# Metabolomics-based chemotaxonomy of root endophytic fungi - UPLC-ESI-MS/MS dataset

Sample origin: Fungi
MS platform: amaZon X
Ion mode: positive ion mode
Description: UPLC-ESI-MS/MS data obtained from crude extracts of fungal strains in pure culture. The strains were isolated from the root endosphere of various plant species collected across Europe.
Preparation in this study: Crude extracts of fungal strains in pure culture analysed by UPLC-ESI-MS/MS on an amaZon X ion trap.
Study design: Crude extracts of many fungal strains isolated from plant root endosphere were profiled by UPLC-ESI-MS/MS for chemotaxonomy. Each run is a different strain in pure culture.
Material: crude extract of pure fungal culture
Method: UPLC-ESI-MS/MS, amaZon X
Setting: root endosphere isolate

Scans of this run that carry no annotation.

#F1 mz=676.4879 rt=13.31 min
+++ above 33% of base peak: 336.1655, 362.2346, 401.1230, 448.2885, 476.2374, 562.2407, 563.2961, 590.2821, 618.2478, 640.3661, 656.5078, 657.5125, 658.3757, 659.3312
++ 8-33%: 350.2147, 363.1531, 394.3513, 403.2906, 449.2694, 463.2604, 477.3675, 493.1799, 535.2033, 545.3813, 591.2496, 614.5096, 615.3232, 617.9899, 630.1688, 633.3669, 638.3093, 639.4547, 641.2137, 642.2173, 643.2784, 660.5217

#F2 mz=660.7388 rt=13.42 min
+++ above 33% of base peak: 380.3252
++ 8-33%: 381.3160, 411.0273, 439.3174, 495.2206, 541.2158, 619.1757, 642.4277, 643.1970
+ below 8%: 313.2281, 336.1268, 375.2044, 415.2090, 459.3475, 496.2255, 542.2454, 579.2943, 581.2501, 599.3372, 613.3634, 617.9631, 620.0727, 623.3470, 625.3071, 629.1919, 641.2686, 658.3622

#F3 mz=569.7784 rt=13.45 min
+++ above 33% of base peak: 552.4920, 553.4377
++ 8-33%: 255.1997, 273.1716, 280.2398, 287.0873, 327.1920, 371.2038, 524.3049, 534.3597, 550.4810, 551.3628
+ below 8%: 199.0585, 235.0901, 288.1081, 290.1663, 291.2464, 299.2464, 301.1007, 313.1491, 317.2353, 322.2289, 324.2409, 355.1899, 359.2620, 465.2308, 468.3728, 507.1796, 509.3586, 511.1372, 513.1702, 523.1455, 535.3082, 540.2819, 549.4371, 554.2657

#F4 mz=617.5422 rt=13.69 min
+++ above 33% of base peak: 283.1913, 295.2093, 305.1469, 321.0219, 377.2635, 391.3660, 481.3662, 528.3867, 529.3350, 535.3208, 557.3518, 558.3346, 566.2791, 573.3873, 580.4526, 581.3151, 597.4523, 598.4106, 599.3559, 600.3757, 601.3474, 602.6499
++ 8-33%: 201.9905, 281.2444, 297.2722, 307.2576, 393.0438, 401.2884, 405.2107, 441.0848, 485.3147, 511.4282, 517.5217, 543.2699, 590.2750, 598.1319

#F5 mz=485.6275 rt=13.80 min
+++ above 33% of base peak: 255.0692, 273.2156, 439.2926
++ 8-33%: 163.1448, 245.0531, 256.2341, 274.2543, 279.1470, 315.2407, 382.1466, 424.2094, 440.2987, 441.4873, 457.2190, 458.3241, 469.1742
+ below 8%: 141.9277, 150.9594, 157.8965, 213.1206, 240.1472, 257.2247, 261.1352, 293.2101, 333.2732, 365.1467, 410.3345, 423.4281, 441.0490, 446.4907, 449.3967, 463.5554, 465.5307, 468.3488, 477.2723, 483.1568

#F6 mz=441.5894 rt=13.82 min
+++ above 33% of base peak: 133.0858, 189.1605, 229.1473, 233.1239, 235.1072, 423.2658, 424.3320
++ 8-33%: 157.0472, 161.0542, 163.1031, 173.1063, 176.9337, 177.1038, 185.0773, 187.0969, 191.1520, 231.2345, 241.1646, 245.9904, 247.1443, 261.2432, 268.9905, 285.0867, 287.1572, 299.1801, 303.1385, 309.2102, 315.0747, 376.1786, 381.2473, 395.3054, 403.0849, 405.1851, 420.7903, 421.2743, 422.2733

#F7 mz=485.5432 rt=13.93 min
+++ above 33% of base peak: 213.0869, 273.1960, 305.0400, 385.1679, 411.2222, 439.2614, 440.2740, 466.2592, 467.2746, 469.2302
++ 8-33%: 163.0436, 226.9904, 261.0408, 306.2726, 315.1270, 316.2709, 338.2407, 341.2102, 369.3528, 386.1737, 394.2983, 423.0990, 427.2440, 431.2362, 441.0622, 441.2746, 448.7412, 451.3151, 453.2474, 454.2542, 457.3622, 459.5131, 462.5388, 464.4266, 468.2156, 477.2430

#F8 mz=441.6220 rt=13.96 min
+++ above 33% of base peak: 423.3527
++ 8-33%: 159.2052, 163.0383, 189.1407, 203.1014, 214.9959, 217.0959, 233.1568, 235.0843, 239.0454, 242.2313, 245.2235, 265.1289, 285.1437, 315.2457, 353.2302, 354.2012, 355.1535, 381.3204, 385.1349, 389.2456, 394.2750, 405.3587, 409.3170, 410.3386, 411.3781, 419.1686, 422.2509, 424.3170, 425.2327
+ below 8%: 147.0837, 184.9884, 278.1780, 341.3367, 424.6892, 425.4376

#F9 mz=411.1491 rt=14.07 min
+++ above 33% of base peak: 285.1406
++ 8-33%: 153.0020, 189.0497, 203.0904, 257.1411, 259.0701, 275.0370, 283.1439, 284.1148, 286.1486, 287.1503, 321.2488, 339.1443, 391.2857, 393.3115
+ below 8%: 133.1772, 149.1053, 161.1203, 163.1211, 181.0307, 190.0995, 217.2158, 225.1370, 229.1031, 231.2237, 233.0593, 263.2408, 267.1288, 269.0867, 297.0994, 301.1423, 303.1530, 325.1718, 340.2176, 392.1548, 394.3038

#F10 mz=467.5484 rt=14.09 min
+++ above 33% of base peak: 239.1321, 283.0836, 299.1555, 337.2128, 339.0515, 341.0686, 377.2105, 397.2738, 405.3788, 406.3517, 407.3414, 421.2848, 425.7415, 427.0699, 447.7702, 448.3135, 449.2364, 451.2469
++ 8-33%: 197.1029, 322.1120, 335.0723, 340.1185, 361.7718, 379.2106, 381.1831, 396.1465, 399.1877, 401.2647, 409.4210, 420.3759, 423.1431, 426.2395, 444.7937, 450.2553, 465.3692, 465.9637

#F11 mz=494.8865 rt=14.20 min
+++ above 33% of base peak: 270.3002, 476.2549, 477.2847
++ 8-33%: 255.1540, 264.9907, 268.2972, 271.2736, 281.0480, 283.1178, 291.1431, 314.6781, 321.1144, 322.2582, 327.0842, 353.2148, 379.2036, 381.1544, 393.1703, 394.4219, 408.2573, 409.0846, 413.1729, 435.2610, 437.2057, 438.1635, 450.1576, 453.1373, 454.0350, 457.2798, 462.3347, 463.2683, 475.2327, 475.4500, 478.3177, 479.4867
+ below 8%: 199.0603

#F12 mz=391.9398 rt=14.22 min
+++ above 33% of base peak: 148.9950
++ 8-33%: 149.9706, 166.9881, 279.0781
+ below 8%: 113.0952, 173.0425, 260.1923, 268.1177, 323.2063, 363.2910, 374.1964, 375.2301

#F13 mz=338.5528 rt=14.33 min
+++ above 33% of base peak: 303.2954, 321.2837
++ 8-33%: 121.1339, 135.1128, 149.0986, 163.1425, 177.1692, 191.1306, 304.2639, 322.2449
+ below 8%: 107.1135, 108.9133, 109.1333, 114.1090, 123.1243, 128.1037, 136.1108, 139.1305, 151.1939, 205.1488, 207.2594, 212.0990, 219.1241, 223.1707, 233.2251, 235.2172, 240.2589, 247.1488, 254.1606, 268.2465, 282.2621

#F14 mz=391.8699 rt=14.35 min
+++ above 33% of base peak: 148.9879, 268.1623
++ 8-33%: 166.9875, 253.1398, 267.1141, 269.1737, 279.0689
+ below 8%: 157.0615, 195.0910, 211.1327, 225.0454, 251.1038, 260.2066, 265.1098, 270.1271, 278.7490, 281.0907, 289.1525, 333.1834, 373.2400

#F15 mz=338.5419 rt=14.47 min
+++ above 33% of base peak: 303.2742, 321.2783
++ 8-33%: 125.0833, 135.1727, 149.1239, 163.1145, 177.1007, 184.1285, 184.8343, 197.9823, 212.2325, 239.0998, 241.0744, 268.1770, 296.2029, 304.2714, 319.2577, 322.2901
+ below 8%: 109.1271, 121.0772, 137.1503, 150.0181, 150.8073, 156.0221, 168.0528, 225.9035, 227.1476, 233.2416, 237.0226, 240.2426, 255.2716, 267.1422, 268.8970, 302.7726, 309.1470

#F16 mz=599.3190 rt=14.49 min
+++ above 33% of base peak: 313.1470, 371.1902, 582.5153
++ 8-33%: 319.2159, 329.1165, 372.2590, 379.3770, 555.2244, 564.5005, 579.3369, 580.3409
+ below 8%: 271.1888, 282.2781, 300.3542, 311.1962, 312.2820, 314.2571, 315.1446, 315.3382, 316.1013, 317.1085, 318.1367, 330.1713, 341.3455, 342.2363, 370.2752, 373.3284, 425.1916, 459.4310, 530.1534, 538.4141, 540.4286, 541.4113, 581.2460, 583.4192, 589.8657

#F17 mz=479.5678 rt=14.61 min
+++ above 33% of base peak: 197.0455, 353.1896
++ 8-33%: 191.9525, 198.0873, 217.9406, 239.0764, 283.0469, 323.1972, 354.0184, 356.1967, 365.2089, 460.2136
+ below 8%: 195.1294, 236.9716, 246.9296, 247.9688, 269.9160, 286.9505, 297.0478, 312.0319, 316.2421, 335.2050, 336.0917, 349.1567, 354.1824, 355.1313, 367.2104, 409.4279, 418.1469, 419.1479, 421.2272, 432.2891, 433.2112, 451.1795, 461.2715, 462.2617

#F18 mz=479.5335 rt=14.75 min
+++ above 33% of base peak: 191.9167, 197.0456, 217.9617, 354.0911, 355.0667, 460.1395, 461.2992
++ 8-33%: 192.9844, 198.1815, 212.0844, 222.0300, 232.0092, 239.0457, 245.0219, 246.9663, 247.9678, 249.0217, 272.0164, 283.0889, 312.0909, 336.1210, 337.1688, 337.7408, 349.0915, 350.0483, 353.1149, 356.0888, 361.6820, 393.3285, 415.3559, 433.2829, 444.1469, 460.2963, 462.3139, 463.2857, 463.5388

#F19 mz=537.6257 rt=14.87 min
+++ above 33% of base peak: 255.1348
++ 8-33%: 197.0508, 256.1187
+ below 8%: 213.1002, 491.3329

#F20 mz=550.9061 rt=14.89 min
+++ above 33% of base peak: 298.3120, 533.2227, 535.3331
++ 8-33%: 295.2337, 299.3682, 343.1938, 393.1287, 491.2651, 504.4934, 505.2783, 505.5100, 506.1421, 506.4478, 507.2552, 531.2787, 532.4484, 534.2379
+ below 8%: 271.0814, 282.7775, 287.1287, 296.3679, 297.2132, 325.1987, 326.2004, 373.0843, 379.1547, 395.3469, 419.2069, 433.2094, 461.1946, 463.4138, 465.1530, 490.1555, 495.3994, 503.3695, 533.7748

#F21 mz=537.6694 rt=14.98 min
+++ above 33% of base peak: 255.0938
++ 8-33%: 197.0494, 213.0853, 256.1547, 497.2451

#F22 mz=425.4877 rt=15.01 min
+++ above 33% of base peak: 239.1212, 380.3167, 381.2281, 407.3099, 409.3785
++ 8-33%: 159.0118, 160.1771, 184.2077, 187.0695, 195.0533, 200.0057, 202.1015, 202.9146, 207.1056, 231.1091, 243.1262, 267.1103, 279.3344, 298.2403, 301.1301, 303.0502, 309.2246, 313.1782, 351.0185, 352.1837, 365.1654, 367.2128, 368.2123, 370.1781, 380.0823, 382.3964, 391.2976, 406.1084, 406.3381, 407.8985, 408.4333

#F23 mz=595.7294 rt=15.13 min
+++ above 33% of base peak: 313.1569
++ 8-33%: 255.0974, 271.1080, 314.1722
+ below 8%: 256.1184

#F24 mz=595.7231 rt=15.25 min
+++ above 33% of base peak: 313.1780
++ 8-33%: 255.1593, 271.1661, 314.2012
+ below 8%: 213.1045, 256.1080, 577.2158

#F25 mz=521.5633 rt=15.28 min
+++ above 33% of base peak: 239.0403, 461.3710
++ 8-33%: 462.3827, 463.3626, 502.2021, 505.2708
+ below 8%: 200.0172, 240.0855, 298.3462, 341.0732, 349.1214, 351.0844, 372.2405, 387.3654, 394.0416, 405.1745, 419.2207, 434.2099, 450.2073, 464.3017, 477.1775, 481.3667, 502.4215, 502.6065, 503.2968, 511.9622, 512.6595

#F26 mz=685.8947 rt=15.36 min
+++ above 33% of base peak: 351.2170, 455.3654, 498.0842, 515.2374, 539.5535, 574.4283, 629.1470, 640.4425, 641.3030, 683.4085
++ 8-33%: 229.1763, 387.1456, 393.3324, 429.9193, 449.2712, 559.2101, 591.3369, 600.1805, 616.0519, 669.7731
+ below 8%: 361.1738, 639.8616

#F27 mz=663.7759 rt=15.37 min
+++ above 33% of base peak: 551.2994, 552.2585, 607.3410
++ 8-33%: 495.2970, 496.2993, 608.3056
+ below 8%: 497.2843, 553.2545, 609.2961

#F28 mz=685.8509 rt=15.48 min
+++ above 33% of base peak: 196.2090, 287.0844, 351.0867, 406.1781, 428.9745, 639.7089, 640.2735, 641.3655, 643.1782, 666.5865, 669.9905
++ 8-33%: 243.0840, 330.2401, 389.1775, 410.2722, 429.4941, 543.2729, 577.5830, 599.2485, 599.3970, 615.3660, 638.6785, 649.1777, 654.4900, 665.4268, 666.3647, 667.4592, 670.4334, 675.4282, 683.4293
+ below 8%: 239.1108, 380.3018, 566.5521, 574.2379

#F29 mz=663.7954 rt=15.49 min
+++ above 33% of base peak: 551.3264, 552.2898, 607.3176
++ 8-33%: 495.2874, 496.2581, 608.2422
+ below 8%: 336.0585, 553.2701

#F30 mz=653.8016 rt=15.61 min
+++ above 33% of base peak: 371.1931
++ 8-33%: 271.1272, 313.1817, 329.1577, 372.2208
+ below 8%: 314.1684, 317.1672, 330.1317, 373.1708

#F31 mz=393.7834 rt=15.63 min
+++ above 33% of base peak: 268.1204, 269.1938, 337.2166, 377.2949
++ 8-33%: 134.1288, 173.0641, 187.0447, 199.0658, 211.0763, 213.1185, 251.1384, 253.1868, 267.1703, 270.1401, 279.1416, 281.1927, 309.1684, 311.1594, 322.3289, 323.1334, 335.2458, 375.2746, 376.3177
+ below 8%: 135.1168, 194.9882, 225.1017, 227.1953, 229.0732, 255.1059, 266.2333, 291.0634, 295.1397, 305.2292, 307.2239, 313.3081, 348.1517

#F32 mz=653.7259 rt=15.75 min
+++ above 33% of base peak: 371.2081, 373.2670
++ 8-33%: 271.1333, 313.1686, 317.1921, 329.1891, 372.2621, 374.2740, 375.1965
+ below 8%: 272.2226, 314.0949, 318.1470, 330.0922, 376.2587, 380.2595, 381.1783, 408.3454, 413.7425, 420.4211, 426.1157, 436.3552, 453.2758, 515.3667, 575.3033, 576.2406, 584.3534, 592.3813, 606.7408, 607.1757, 616.3818, 619.5102, 634.5574, 635.0519, 635.3668, 636.3578

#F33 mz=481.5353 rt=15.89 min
+++ above 33% of base peak: 355.1954
++ 8-33%: 325.2170, 356.2034
+ below 8%: 326.1855, 357.2037, 453.2964

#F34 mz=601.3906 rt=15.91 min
+++ above 33% of base peak: 349.2126
++ 8-33%: 350.1547, 543.3829, 545.4307, 599.1563, 599.5040
+ below 8%: 250.2460, 251.0757, 345.2152, 347.2107, 353.1469, 459.2647, 465.2745, 471.1869, 515.3747, 540.1780, 546.5465, 557.2397, 561.4283, 563.4213, 564.3343, 581.4734

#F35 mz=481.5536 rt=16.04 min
+++ above 33% of base peak: 355.1877
++ 8-33%: 283.1209, 325.2072, 356.1888
+ below 8%: 216.9989, 239.1412, 326.2059, 453.3015, 462.2000, 465.3346

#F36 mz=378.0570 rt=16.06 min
+++ above 33% of base peak: 157.0716, 159.0637, 171.0706, 251.1855, 253.1480, 293.1721, 309.2300
++ 8-33%: 135.1193, 143.0304, 145.1150, 172.1219, 185.1291, 195.1623, 197.0894, 199.1068, 211.0562, 213.1163, 223.1038, 224.1367, 225.1257, 239.2108, 250.1747, 252.1350, 254.1174, 255.1568, 267.1877, 279.0262, 281.2433, 283.2382, 294.1817, 295.1956, 297.1544, 307.2672, 308.1818, 323.1299, 331.1987

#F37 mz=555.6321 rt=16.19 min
+++ above 33% of base peak: 519.4003
++ 8-33%: 461.3186, 520.3877
+ below 8%: 462.3472, 511.1986, 521.2535

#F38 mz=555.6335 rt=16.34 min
+++ above 33% of base peak: 461.3412, 519.3333
++ 8-33%: 327.1770, 371.1497, 519.4694, 520.4186, 521.2855, 528.2891
+ below 8%: 237.1481, 271.9492, 283.0909, 291.0221, 313.7414, 316.3258, 323.3494, 328.2068, 386.0222, 397.1475, 477.2718, 483.3006, 493.1989, 494.4398, 495.3628, 509.2863, 510.3649, 510.5519, 511.1822, 513.2061, 521.4644, 529.2210, 537.1437, 537.4093, 537.6865, 538.2805, 539.3026, 553.5221

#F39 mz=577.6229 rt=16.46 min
+++ above 33% of base peak: 535.3605
++ 8-33%: 237.0501, 295.0899, 405.2280, 533.2404, 536.3827, 550.6782, 559.3464
+ below 8%: 238.1352, 239.0715, 253.0844, 263.0843, 290.0536, 296.1596, 297.1157, 321.2718, 325.1154, 326.0253, 326.2470, 357.2228, 360.1212, 363.1729, 393.2153, 413.0843, 437.1468, 450.4594, 454.4279, 476.4593, 481.2408, 491.0873, 505.5421, 517.5508, 537.4045, 540.3347, 558.2257, 560.4324

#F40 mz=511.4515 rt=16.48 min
+++ above 33% of base peak: 283.0735, 327.1439, 376.0942, 388.0087
++ 8-33%: 215.1472, 221.1155, 256.2724, 257.0825, 262.2093, 284.1384, 301.0529, 309.0229, 319.2389, 333.1156, 341.2857, 342.2725, 349.9423, 377.0660, 378.1686, 389.0268, 389.9061, 402.0530, 443.2352, 449.2314, 452.2894, 465.0072, 467.1146, 468.3037, 484.0631, 493.2752, 494.1261
+ below 8%: 170.9889, 176.7837, 465.1948, 484.3086, 495.2397
